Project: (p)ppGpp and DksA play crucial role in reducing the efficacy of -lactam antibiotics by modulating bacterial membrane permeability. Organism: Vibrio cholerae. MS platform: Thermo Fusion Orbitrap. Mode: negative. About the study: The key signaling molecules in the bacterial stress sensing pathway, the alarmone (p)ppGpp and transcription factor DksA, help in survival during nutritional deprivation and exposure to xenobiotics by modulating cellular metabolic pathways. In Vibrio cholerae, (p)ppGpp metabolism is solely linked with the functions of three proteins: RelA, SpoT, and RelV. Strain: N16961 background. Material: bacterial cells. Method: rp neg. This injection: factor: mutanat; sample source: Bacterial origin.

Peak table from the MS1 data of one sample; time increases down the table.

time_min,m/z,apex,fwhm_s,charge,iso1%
11.90,162.8390,5.5e4,16,-,-
11.93,164.9272,1.4e5,27,-,-
11.93,134.8751,6.5e4,18,-,-
11.93,178.8650,5.7e4,20,-,-
11.93,166.9243,5.0e4,27,-,-
11.96,170.8332,5.5e5,16,1,6
11.96,168.8362,3.5e5,16,-,-
11.96,191.9462,2.0e5,32,-,-
11.96,310.9312,1.7e5,37,1,7
11.96,174.8290,1.1e5,16,-,-
11.96,440.8891,9.9e4,21,-,-
11.96,136.8721,8.1e4,18,-,-
11.96,180.8620,7.5e4,18,1,10
11.96,508.8765,5.6e4,25,-,-
11.96,174.8272,5.6e4,16,1,17
11.96,321.9043,5.5e4,20,-,-
11.96,300.9024,4.4e4,30,-,-
11.99,259.9338,1.1e5,34,-,-
11.99,197.8522,6.7e4,16,-,-
11.99,226.9661,6.4e4,57,1,12
11.99,232.9148,5.6e4,28,-,-
11.99,195.8552,5.5e4,16,-,-
11.99,327.9213,5.0e4,34,-,-
11.99,395.9088,4.3e4,41,-,-
11.99,368.8898,4.1e4,28,-,-
12.02,378.9186,1.2e5,39,1,7
12.02,198.9227,4.1e4,34,-,-
12.05,543.2133,4.2e4,27,1,28
12.05,154.9327,4.0e4,32,-,-
12.08,119.9468,1.1e5,71,-,-
12.11,215.9218,5.2e4,28,-,-
12.14,446.9061,5.5e4,39,1,11
12.17,238.9318,4.3e4,50,-,-
12.26,128.9594,5.2e4,59,-,-
12.32,316.9481,8.3e4,55,-,-
12.32,384.9356,4.2e4,53,-,-
12.35,248.9606,1.5e5,60,1,5
12.35,333.9383,4.0e4,59,-,-
12.50,221.9469,7.2e4,94,1,5
12.53,132.8677,4.4e4,12,-,-
12.53,152.9784,3.8e4,68,-,-
12.59,230.9559,4.5e4,59,-,-
12.59,145.9307,4.0e4,25,-,-
12.73,132.8677,6.2e4,16,-,-
12.88,207.9312,4.8e4,19,-,-
13.03,96.9599,5.0e4,27,-,-
13.21,119.9468,6.1e4,32,-,-
13.21,93.0077,5.1e4,32,-,-
13.30,190.9284,2.4e5,7,-,-
13.30,187.8610,1.7e5,7,-,-
13.30,146.9385,1.6e5,7,-,-
13.30,160.8419,1.1e5,16,-,-
13.30,214.8800,6.0e4,7,-,-
13.30,258.9160,4.6e4,7,-,-
13.30,207.9187,4.0e4,7,-,-
13.33,87.0086,5.7e4,9,-,-
